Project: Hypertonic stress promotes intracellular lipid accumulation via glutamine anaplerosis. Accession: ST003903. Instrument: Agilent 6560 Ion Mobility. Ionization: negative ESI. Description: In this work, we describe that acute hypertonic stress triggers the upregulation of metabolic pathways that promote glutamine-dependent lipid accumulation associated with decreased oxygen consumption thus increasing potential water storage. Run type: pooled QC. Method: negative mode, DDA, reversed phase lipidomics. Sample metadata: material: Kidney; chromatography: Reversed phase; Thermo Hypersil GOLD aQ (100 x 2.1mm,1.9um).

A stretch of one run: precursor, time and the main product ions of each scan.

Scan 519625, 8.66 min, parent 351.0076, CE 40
348.047 4
326.734 6
324.650 6
316.218 4
313.331 4
310.043 4
309.038 3
296.935 3
290.903 4
282.269 3
277.191 4
271.760 3
261.031 4
260.967 100
253.907 7
249.054 3
248.996 94
248.896 4
244.039 3
240.985 16
239.105 3
237.254 4
237.045 3
232.995 13
222.995 80
213.808 3
206.969 50
188.114 4
166.990 48
161.032 5
133.913 4
127.993 7
124.999 72
121.869 6
112.847 5
102.109 4

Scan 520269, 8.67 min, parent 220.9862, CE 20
214.992 2
214.180 3
204.070 4
201.851 2
197.801 2
196.045 4
193.111 2
189.011 2
185.979 4
177.918 2
177.126 3
171.012 4
170.984 41
161.178 3
159.803 2
155.122 3
154.992 100
152.991 73
150.946 2
144.097 5
141.087 8
141.055 86
137.016 2
134.848 3
134.098 3
128.860 2
119.855 5
118.841 3
114.999 65
106.096 5
103.111 6
100.869 2
100.012 5

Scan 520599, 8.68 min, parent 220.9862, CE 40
216.995 12
213.031 3
209.232 5
205.077 6
205.059 7
200.067 5
193.141 99
190.952 3
187.129 4
179.006 23
175.027 3
174.939 3
170.162 7
166.043 3
165.980 100
165.191 4
162.895 7
153.968 27
150.960 3
150.128 3
145.150 3
144.139 9
143.814 6
141.153 3
135.963 9
134.102 3
132.963 23
130.019 5
117.865 3
115.129 11
110.938 4
102.053 5

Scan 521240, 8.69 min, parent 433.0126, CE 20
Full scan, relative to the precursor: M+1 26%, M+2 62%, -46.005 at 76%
422.330 16
379.789 9
353.004 73
350.037 53
333.010 98
330.010 23
328.982 45
327.004 21
325.033 11
325.020 8
324.970 34
316.991 98
312.993 10
310.260 23
295.004 42
285.092 26
279.275 10
278.985 19
273.133 49
269.086 15
255.871 13
250.064 45
249.011 69
246.976 27
240.990 100
227.044 63
224.941 8
220.981 99
200.012 38
198.997 64
196.989 38
176.996 58
170.176 9
166.990 59
114.977 9
105.899 14

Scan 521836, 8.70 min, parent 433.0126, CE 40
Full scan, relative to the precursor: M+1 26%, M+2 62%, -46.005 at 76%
418.082 7
384.281 10
384.240 12
375.041 9
355.802 9
348.807 9
333.162 10
319.008 100
313.245 17
312.089 7
302.726 12
299.342 20
299.042 13
292.988 12
284.996 65
276.238 9
275.019 97
261.031 8
260.997 73
250.835 15
242.988 86
239.019 9
238.985 95
229.000 27
228.983 29
220.983 69
204.990 25
192.903 29
185.988 7
184.130 8
163.112 7
127.145 12
121.873 11
114.084 7
113.924 9
108.966 9

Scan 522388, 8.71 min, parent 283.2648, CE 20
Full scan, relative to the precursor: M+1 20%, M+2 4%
283.263 100
280.025 1
274.882 1
261.222 1
254.806 1
253.160 1
233.818 1
225.020 22
223.062 1
223.000 35
217.951 2
213.758 1
207.847 1
207.161 2
206.910 1
202.766 2
197.992 1
196.863 1
194.238 1
192.986 11
188.811 3
182.858 1
174.214 1
172.209 1
168.790 3
153.817 1
152.999 1
133.122 1
124.924 1
123.900 1
107.970 1
107.047 1
103.099 1

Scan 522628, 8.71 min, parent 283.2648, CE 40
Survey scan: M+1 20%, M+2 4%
277.349 4
277.025 5
275.875 10
271.127 5
249.058 3
232.968 4
219.231 4
217.925 6
212.991 3
211.987 17
206.156 7
201.101 4
196.235 5
190.823 4
179.978 6
174.226 3
167.008 62
166.809 5
162.806 4
151.836 11
146.061 5
144.114 3
143.152 5
138.994 68
121.103 3
113.072 3
111.940 12
102.998 100
100.016 80

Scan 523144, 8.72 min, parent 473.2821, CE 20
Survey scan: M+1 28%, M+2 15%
473.282 100
455.322 2
436.305 2
433.688 1
427.187 5
423.917 1
412.169 13
394.006 11
388.093 1
372.989 8
368.892 1
331.184 2
327.224 2
325.021 2
324.987 13
324.782 1
323.055 2
283.039 9
270.244 4
269.964 1
267.002 7
261.000 3
258.806 1
222.745 2
214.775 5
202.083 1
199.124 2
199.096 16
174.812 1
163.112 11
148.144 1
145.009 19
139.055 1
121.080 1
112.983 31
103.028 1

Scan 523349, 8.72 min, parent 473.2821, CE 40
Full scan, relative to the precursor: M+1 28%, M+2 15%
473.281 100
460.367 4
458.798 3
458.258 14
457.702 3
457.249 60
444.051 4
420.153 2
415.243 3
391.354 4
362.973 11
313.999 16
311.279 3
281.000 25
257.030 2
256.998 9
248.996 10
220.996 5
216.987 3
214.988 15
211.841 6
205.160 76
205.130 11
202.989 15
164.978 10
115.042 13
113.006 5
112.985 30
101.023 12

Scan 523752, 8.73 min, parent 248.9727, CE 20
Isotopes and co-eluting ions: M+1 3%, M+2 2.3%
248.970 100
244.229 2
238.107 3
219.235 1
199.929 1
108.050 1
101.055 33

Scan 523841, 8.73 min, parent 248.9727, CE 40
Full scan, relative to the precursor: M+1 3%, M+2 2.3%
204.134 72
171.899 100
131.179 36

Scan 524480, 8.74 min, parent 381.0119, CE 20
371.077 12
367.351 26
363.305 11
363.257 76
344.115 13
342.807 7
340.976 71
338.853 12
331.204 9
321.277 100
321.019 59
320.990 31
319.298 35
319.256 97
318.882 8
312.985 71
310.978 56
300.191 7
276.994 16
272.983 36
268.316 8
261.014 9
256.982 79
253.121 33
252.989 29
249.967 6
231.130 7
217.008 67
216.988 44
202.903 21
186.791 8
183.913 8
159.944 6
139.901 6
118.034 11
102.099 10

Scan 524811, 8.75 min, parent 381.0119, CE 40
378.916 6
376.814 6
363.324 37
356.905 3
348.950 6
339.673 3
332.186 6
328.163 17
326.049 5
291.691 7
275.823 9
264.995 31
257.990 3
253.122 8
245.805 4
228.990 100
227.870 11
225.995 4
223.067 3
222.905 3
216.189 3
214.129 5
202.990 54
195.977 3
184.026 4
177.070 4
176.853 4
165.009 4
164.995 18
162.815 3
143.826 4
142.894 5
141.848 3
140.997 35
133.150 11
123.889 5

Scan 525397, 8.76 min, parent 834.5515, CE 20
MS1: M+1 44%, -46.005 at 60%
834.546 18
815.077 20
792.075 32
777.014 28
775.525 30
774.531 60
757.580 19
756.527 19
756.482 23
715.037 22
690.979 19
685.435 16
644.978 20
637.045 18
609.010 26
607.013 21
599.318 19
588.070 25
570.013 24
563.969 19
560.312 17
524.995 22
508.996 16
489.005 17
478.286 37
473.285 16
462.017 30
460.278 17
458.865 47
381.118 21
309.241 23
303.145 44
295.228 100
281.249 52
253.216 52
119.034 20

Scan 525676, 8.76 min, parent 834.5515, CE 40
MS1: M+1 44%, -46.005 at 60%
742.356 15
709.002 27
690.033 14
671.033 36
611.013 20
589.966 54
573.910 21
564.963 28
547.016 28
545.943 16
541.031 41
537.076 16
534.299 15
528.989 20
526.007 14
498.975 33
460.256 20
438.996 22
369.322 14
329.242 26
309.000 14
295.229 100
282.251 40
281.247 71
274.980 14
267.197 51
254.979 26
254.224 30
253.217 28
228.982 55
222.010 16
170.985 21
161.001 23
135.092 35
127.110 48
110.987 52

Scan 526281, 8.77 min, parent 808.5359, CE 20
768.014 14
749.034 31
748.519 39
748.025 20
731.506 17
730.511 69
685.437 21
663.016 20
645.026 18
641.038 19
624.982 18
622.086 19
578.680 26
570.020 20
549.988 20
544.937 23
518.992 22
483.996 16
474.261 15
456.979 17
454.976 33
452.285 16
436.221 35
427.382 26
401.015 28
389.178 36
369.014 22
339.193 15
327.005 18
286.988 35
267.196 100
255.232 39
227.199 19
156.037 24
145.048 27
122.982 41

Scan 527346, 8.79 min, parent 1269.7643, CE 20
1198.455 3
1144.092 3
1144.020 2
997.072 3
906.997 2
905.005 2
729.517 3
689.349 2
567.121 2
449.255 6
396.244 5
395.245 100
395.187 3
212.996 4

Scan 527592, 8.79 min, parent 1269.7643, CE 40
943.321 5
832.952 3
822.119 4
699.031 4
670.915 3
616.012 2
598.993 4
584.996 2
557.277 3
533.982 3
503.264 6
467.375 4
449.254 14
421.017 3
396.245 7
396.170 2
396.038 2
395.244 100
342.994 2
340.206 3
318.995 3
277.182 4
199.189 3
178.082 3

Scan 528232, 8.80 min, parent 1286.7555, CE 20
1286.758 100
1276.634 7
1269.090 4
1269.015 6
1264.137 4
1255.123 7
1195.877 6
1187.022 9
951.995 8
926.564 17
853.037 5
851.478 13
847.056 8
841.977 7
835.992 6
810.134 10
806.604 5
806.069 13
742.423 8
734.971 4
730.801 5
715.036 7
702.343 5
688.412 12
512.003 7
493.093 5
448.035 5
396.176 5
395.245 63
355.020 10
308.112 4
301.006 12
256.159 16
195.136 12
185.985 12
106.050 8

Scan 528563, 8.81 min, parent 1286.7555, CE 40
1209.006 37
1199.008 41
1139.292 29
1101.071 73
1061.793 34
1017.057 35
1015.107 31
993.075 59
987.979 78
975.874 30
975.570 43
936.076 31
923.411 32
916.618 62
874.488 28
833.057 52
785.038 58
757.000 37
753.064 36
707.065 39
696.578 81
686.019 46
685.022 69
623.519 37
601.023 44
541.516 29
467.227 100
435.020 26
419.964 78
396.245 52
395.243 97
357.011 77
216.988 68
185.009 72
140.976 63
103.979 30

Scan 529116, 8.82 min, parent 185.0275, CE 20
185.031 100
183.112 10
171.811 7
162.881 13
160.997 8
156.881 7
153.951 20
149.013 26
140.048 9
135.888 19
128.009 23
121.984 11
116.995 34
114.928 16
105.042 9
102.869 26
102.030 10

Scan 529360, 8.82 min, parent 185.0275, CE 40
177.043 100
169.040 75
160.019 63
155.801 62
152.956 100
145.097 63
138.100 100
124.125 63
101.051 63

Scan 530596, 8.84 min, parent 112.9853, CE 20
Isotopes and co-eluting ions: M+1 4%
107.195 67
102.165 100

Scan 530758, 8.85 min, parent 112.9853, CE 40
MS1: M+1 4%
103.909 60
100.364 100

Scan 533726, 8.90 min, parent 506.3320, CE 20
484.063 12
460.333 100
447.012 28
443.079 10
428.496 6
408.095 13
404.259 24
402.045 6
398.942 15
398.041 29
386.991 23
380.983 6
375.006 35
365.004 53
363.099 8
363.000 19
362.973 8
353.034 11
341.987 14
338.994 34
336.012 27
322.993 17
319.024 35
293.012 25
290.251 43
274.977 16
255.028 28
245.993 18
241.023 10
233.101 21
232.965 33
217.972 6
184.223 10
170.985 52
113.061 18
101.026 37

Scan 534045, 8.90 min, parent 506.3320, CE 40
480.249 5
476.441 95
460.338 52
451.777 10
442.426 9
423.481 8
407.018 22
399.171 6
386.309 8
383.334 8
362.984 35
361.888 9
348.005 44
342.987 50
325.327 6
312.985 37
299.099 59
296.008 71
280.799 5
278.874 5
274.162 7
259.102 5
255.028 67
254.839 5
228.986 65
216.020 52
205.129 8
179.047 5
178.993 57
176.997 35
170.049 6
168.114 9
155.005 39
153.999 100
148.852 6
134.957 6

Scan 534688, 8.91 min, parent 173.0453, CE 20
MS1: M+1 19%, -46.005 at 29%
168.800 17
167.961 11
163.028 9
162.864 11
150.072 13
149.957 21
146.095 11
145.839 9
137.179 17
134.872 30
116.991 60
116.871 100
108.024 13
105.014 9
104.985 9
101.037 12
100.932 15

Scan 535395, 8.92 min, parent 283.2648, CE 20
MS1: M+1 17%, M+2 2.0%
283.265 100
179.386 2
157.574 1
139.096 12

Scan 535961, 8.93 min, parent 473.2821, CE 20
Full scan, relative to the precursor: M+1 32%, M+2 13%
473.284 100
453.032 7
451.275 1
404.992 9
375.937 1
349.008 1
348.787 1
335.911 1
330.004 3
329.394 1
300.222 3
298.988 11
296.012 9
293.053 9
282.016 6
274.035 3
272.992 4
257.956 1
257.030 2
257.000 11
253.038 1
228.984 6
227.063 1
225.115 11
205.159 5
193.091 1
188.114 1
167.830 1
156.920 1
140.999 6
136.984 1
127.852 1
117.078 1
115.955 1
113.058 2
111.082 5

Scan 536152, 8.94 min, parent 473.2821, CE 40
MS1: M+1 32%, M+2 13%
473.282 100
469.523 1
458.251 12
457.314 1
457.243 30
428.673 8
414.854 3
410.947 1
367.098 1
366.722 2
361.015 2
353.040 6
350.901 10
329.233 3
306.994 26
291.289 2
291.064 12
289.067 1
288.991 25
278.980 15
267.122 9
252.939 7
245.001 24
227.042 1
216.752 1
205.921 4
205.219 4
205.150 7
203.983 13
198.829 1
197.020 20
190.012 19
175.111 22
172.132 3
168.024 1
138.928 1

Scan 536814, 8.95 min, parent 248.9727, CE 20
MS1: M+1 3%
248.969 100
168.918 1
161.938 1

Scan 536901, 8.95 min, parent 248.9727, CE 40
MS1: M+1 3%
186.886 6
116.999 100
116.672 5

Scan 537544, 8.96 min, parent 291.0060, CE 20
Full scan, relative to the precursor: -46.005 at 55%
289.275 14
278.764 8
276.210 8
271.933 10
271.022 8
270.301 9
265.946 12
249.791 10
240.845 6
239.105 8
237.206 9
229.110 9
219.241 15
217.028 7
215.944 8
212.864 8
210.998 100
208.168 8
205.069 8
204.985 91
202.138 7
199.988 7
181.157 7
174.861 13
169.818 10
168.119 8
165.206 6
159.000 74
148.017 6
144.075 43
142.039 8
140.045 7
129.912 47
128.085 8
102.901 6
101.867 7

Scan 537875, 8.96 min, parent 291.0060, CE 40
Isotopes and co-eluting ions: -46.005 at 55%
268.726 2
257.108 2
249.885 4
245.279 3
232.009 2
222.870 2
219.803 4
204.055 4
201.870 2
196.966 2
195.092 5
176.192 2
172.996 7
166.990 20
162.912 4
160.019 3
131.048 3
128.993 14
126.085 2
118.145 2
116.995 100
104.986 2

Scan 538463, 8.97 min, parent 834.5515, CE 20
774.531 100
756.514 48
683.631 28
672.436 18
651.044 23
647.955 21
644.409 40
587.039 23
584.973 24
565.033 29
551.059 41
530.056 19
528.978 28
520.314 42
513.073 19
506.985 29
492.279 29
427.008 26
401.997 20
378.994 19
347.237 36
347.061 31
327.176 33
295.223 73
293.216 47
292.008 46
267.195 18
265.180 40
260.998 19
253.216 71
205.006 25
202.994 52
173.046 30
159.065 32
155.103 36
112.988 19

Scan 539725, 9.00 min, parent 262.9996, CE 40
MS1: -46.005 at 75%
258.767 3
257.287 3
254.917 2
226.769 2
224.842 5
208.885 3
207.901 3
198.976 3
166.989 33
149.014 10
148.928 4
128.995 100
117.074 2
117.009 5
116.995 24

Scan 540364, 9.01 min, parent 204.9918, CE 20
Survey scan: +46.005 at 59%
200.953 5
196.863 8
189.150 14
187.043 16
184.040 14
182.056 13
178.916 6
161.845 7
158.046 81
155.183 7
152.845 5
151.903 9
151.015 6
148.898 8
134.175 6
129.017 8
128.995 82
124.979 11
124.020 7
118.989 7
115.033 12
115.001 100
110.861 6
101.912 10

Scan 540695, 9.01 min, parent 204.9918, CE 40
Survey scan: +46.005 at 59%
199.875 48
196.108 27
195.179 16
190.242 16
186.781 19
185.861 31
185.851 32
183.809 16
174.801 21
173.064 27
166.065 30
165.962 21
165.018 57
156.848 37
153.977 45
149.927 13
145.164 13
145.050 16
143.110 29
139.975 32
138.854 13
137.954 16
136.854 19
128.947 16
127.072 19
124.940 13
124.885 16
123.162 100
110.920 16
110.890 21
109.069 15
108.850 38

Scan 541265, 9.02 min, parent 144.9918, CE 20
144.992 6
140.076 8
132.954 100
125.882 14
125.130 11
113.024 14
107.144 12
100.995 7

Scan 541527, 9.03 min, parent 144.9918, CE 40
141.075 54
135.973 100
128.872 34
123.858 34
107.985 61
